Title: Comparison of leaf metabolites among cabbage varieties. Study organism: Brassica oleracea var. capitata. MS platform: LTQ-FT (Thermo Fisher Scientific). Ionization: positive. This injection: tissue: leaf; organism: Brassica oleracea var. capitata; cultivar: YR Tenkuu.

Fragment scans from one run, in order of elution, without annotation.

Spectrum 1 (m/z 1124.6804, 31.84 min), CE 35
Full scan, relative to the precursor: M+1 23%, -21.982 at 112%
top: m/z 1065.6975; 1066.6565
high: m/z 1105.7542; 1106.6931
mid: m/z 994.5887; 995.6035; 1038.6027
low: m/z 1096.7102

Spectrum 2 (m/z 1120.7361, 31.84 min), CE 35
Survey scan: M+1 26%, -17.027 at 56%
top: m/z 765.9049; 811.1848; 989.9572; 994.4370; 1007.6929; 1010.1731; 1093.7349
high: m/z 405.2399; 566.0931; 750.6555; 808.8032; 822.8678; 878.1855; 922.7704

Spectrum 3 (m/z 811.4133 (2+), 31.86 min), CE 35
top: m/z 736.6669
high: m/z 680.1182; 737.6032; 788.2280
mid: m/z 666.1412; 680.9869; 722.7679; 728.1517; 788.9160; 793.2026; 801.8087; 1066.4955; 1164.5232; 1165.5901

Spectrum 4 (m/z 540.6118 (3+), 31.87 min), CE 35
top: m/z 483.8982; 496.8375; 680.0173; 736.3934
high: m/z 372.4194; 375.2388; 405.6901; 491.2126; 492.3220; 509.4250; 520.3468; 522.9880; 529.4626
mid: m/z 240.2771

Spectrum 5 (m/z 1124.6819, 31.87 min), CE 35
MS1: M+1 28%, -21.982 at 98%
top: m/z 1065.6631; 1066.6638
high: m/z 1105.7046; 1106.6523
mid: m/z 994.6085; 995.6241
low: m/z 1037.6727; 1096.7175

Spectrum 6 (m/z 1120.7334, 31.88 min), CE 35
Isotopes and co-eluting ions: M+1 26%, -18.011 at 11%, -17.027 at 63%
top: m/z 768.3687; 878.1074; 940.4684; 989.8987; 1007.8153; 1010.3331; 1062.4548; 1093.5985
high: m/z 766.0369; 778.2871; 835.5953; 948.4551; 1002.6829; 1077.5020

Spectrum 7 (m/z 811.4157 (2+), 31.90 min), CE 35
top: m/z 680.1401; 736.3290; 737.0099
high: m/z 666.1461; 788.2459; 1164.5914
mid: m/z 680.8917; 722.6081; 793.2580; 794.0632; 1065.4768; 1165.5645; 1221.5452; 1222.5653

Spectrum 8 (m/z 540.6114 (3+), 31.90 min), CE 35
top: m/z 736.5163
high: m/z 313.3133; 379.1200; 449.4870; 482.1777; 507.8531; 509.5772; 522.3170; 525.3522; 808.1442
mid: m/z 471.8083; 490.6298; 498.3215; 514.6330

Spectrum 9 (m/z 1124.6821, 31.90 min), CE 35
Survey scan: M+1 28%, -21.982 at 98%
top: m/z 1066.6345
high: m/z 1065.6404; 1106.6882
mid: m/z 995.5671; 1038.7346; 1105.8879
low: m/z 994.5266; 1096.7041

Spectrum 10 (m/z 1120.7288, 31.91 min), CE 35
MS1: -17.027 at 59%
top: m/z 678.0656; 889.8295; 990.0935; 994.7234; 1007.5205; 1008.5310
high: m/z 473.1268; 593.3669; 819.8315; 863.5485; 904.4619; 964.3779; 1077.6084; 1093.3912

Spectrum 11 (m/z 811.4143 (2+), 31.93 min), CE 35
top: m/z 736.6159
high: m/z 680.1131; 737.4669; 788.1590; 1164.5533
mid: m/z 666.0872; 680.8965; 723.1000; 793.2100; 793.9116; 1065.5209; 1066.5461; 1165.5908; 1221.6365

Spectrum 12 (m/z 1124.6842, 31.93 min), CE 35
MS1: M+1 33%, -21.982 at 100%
top: m/z 1065.6925; 1066.6699
high: m/z 1105.6537; 1106.6829
mid: m/z 994.5820; 995.7203; 1038.6541
low: m/z 1096.7642

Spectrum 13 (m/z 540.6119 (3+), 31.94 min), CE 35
top: m/z 273.1489; 377.9630; 449.4669; 495.4045; 522.5052
high: m/z 296.2079; 336.2026; 374.8789; 399.3166; 448.5354; 464.1051; 496.1747; 523.4271; 671.4219

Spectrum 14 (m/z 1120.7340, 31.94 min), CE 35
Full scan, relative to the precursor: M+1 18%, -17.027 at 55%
top: m/z 1093.4902
high: m/z 878.9019; 890.1271; 930.4607; 964.7275; 989.8975; 1034.6807
mid: m/z 443.1201; 765.9523; 778.0745; 811.6674; 912.6906; 994.6812; 1007.5269

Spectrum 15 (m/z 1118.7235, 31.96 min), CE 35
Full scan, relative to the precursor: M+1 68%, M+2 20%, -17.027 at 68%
top: m/z 685.7546; 948.6029
high: m/z 402.1862; 583.5763; 715.8416; 1060.5690; 1061.7135
mid: m/z 348.3033; 649.3361

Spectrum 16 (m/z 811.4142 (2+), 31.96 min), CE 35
top: m/z 736.6547
high: m/z 679.7997; 680.4728; 788.6136
mid: m/z 666.1935; 722.6666; 737.5251; 787.8544; 793.5876; 801.9034; 1065.4707; 1164.5234; 1165.5974; 1222.6207

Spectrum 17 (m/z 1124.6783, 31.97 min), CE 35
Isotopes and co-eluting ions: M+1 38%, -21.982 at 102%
top: m/z 1065.6926; 1066.6528
high: m/z 1105.6677; 1106.6443
mid: m/z 994.5387; 995.7262
low: m/z 1038.7177; 1095.6511; 1096.8152

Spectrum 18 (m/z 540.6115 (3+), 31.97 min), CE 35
top: m/z 226.2853; 395.7981; 440.9786; 450.1387; 455.2230; 507.2951; 509.5621; 512.2464; 523.0909
high: m/z 234.1466; 327.5005; 377.7651; 411.1957; 937.6620

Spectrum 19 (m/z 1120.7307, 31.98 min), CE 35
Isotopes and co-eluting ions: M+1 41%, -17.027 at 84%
top: m/z 778.2301; 990.1292; 1007.4902; 1093.6189
high: m/z 553.9287; 879.7146; 882.5737; 1010.6863; 1077.7300
mid: m/z 765.5580; 973.6089; 1008.2970; 1063.7561; 1087.6941

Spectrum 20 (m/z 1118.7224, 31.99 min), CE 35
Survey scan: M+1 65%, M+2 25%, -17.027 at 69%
top: m/z 857.2808; 955.0989
high: m/z 360.3314; 640.3444; 799.4747; 861.4758; 904.1410; 1020.4517; 1046.5259; 1100.9075

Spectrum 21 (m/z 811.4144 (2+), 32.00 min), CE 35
top: m/z 680.1170; 736.6128
high: m/z 737.4736; 788.1578
mid: m/z 666.0991; 681.0240; 722.3362; 723.0977; 793.3495; 1065.5244; 1164.5123; 1165.5740; 1221.5223; 1222.5710

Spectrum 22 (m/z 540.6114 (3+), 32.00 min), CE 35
top: m/z 736.3752
high: m/z 327.2015; 479.3229; 482.0335; 482.9733; 491.4387; 626.1476; 679.8848
mid: m/z 179.0725; 181.0957; 365.1054; 410.2428; 424.9841; 1315.1246

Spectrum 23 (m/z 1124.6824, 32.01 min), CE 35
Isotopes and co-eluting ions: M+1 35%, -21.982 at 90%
top: m/z 1065.7279; 1066.6534
high: m/z 1105.7966; 1106.7026
mid: m/z 994.6676; 995.7122; 1038.5945
low: m/z 1095.7325

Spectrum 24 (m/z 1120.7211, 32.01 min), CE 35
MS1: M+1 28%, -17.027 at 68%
top: m/z 879.4454; 990.0835; 1007.6337; 1010.5398
high: m/z 651.4512; 720.6894; 778.3315; 784.1180; 811.4194; 890.1979; 906.6578; 914.4692; 1039.1273; 1093.9456

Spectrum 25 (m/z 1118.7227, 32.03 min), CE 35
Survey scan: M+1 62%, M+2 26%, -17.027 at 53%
top: m/z 656.6783; 808.1547; 878.7628
high: m/z 486.2095; 583.5768; 713.2756; 795.6035; 1083.7648

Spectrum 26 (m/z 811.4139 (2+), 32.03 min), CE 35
top: m/z 680.0662; 736.6370
high: m/z 737.4662; 788.1146; 1164.5367
mid: m/z 666.0433; 680.9645; 723.1702; 793.2198; 1065.5002; 1066.5270; 1165.6211; 1221.5300; 1222.6064

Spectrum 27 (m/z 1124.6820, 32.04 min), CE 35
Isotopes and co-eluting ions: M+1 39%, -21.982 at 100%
top: m/z 1065.6392; 1066.6458
high: m/z 1105.6630; 1106.6665
mid: m/z 994.6050; 995.6791
low: m/z 863.4463; 1037.5956; 1038.6187; 1095.6025; 1096.7793

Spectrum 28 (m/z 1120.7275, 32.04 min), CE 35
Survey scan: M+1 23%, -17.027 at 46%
top: m/z 823.0194; 958.6434; 990.0752; 1007.6682; 1057.3517; 1093.6259
high: m/z 765.3694; 784.4665; 863.5116; 890.0336; 927.3595; 964.5062; 1054.6858; 1062.8170

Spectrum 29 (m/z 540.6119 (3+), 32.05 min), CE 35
top: m/z 736.9036
high: m/z 491.4967
mid: m/z 439.7822; 443.3858; 456.4725; 473.2191; 482.3087; 494.9537; 497.7178; 509.9650; 523.1984; 666.4312
low: m/z 484.5233; 936.9111

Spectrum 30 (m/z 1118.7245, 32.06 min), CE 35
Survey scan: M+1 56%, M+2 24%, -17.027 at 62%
top: m/z 651.9038; 828.2236; 838.0391; 1091.5468
high: m/z 453.3477; 710.2762; 713.9572; 1060.7190
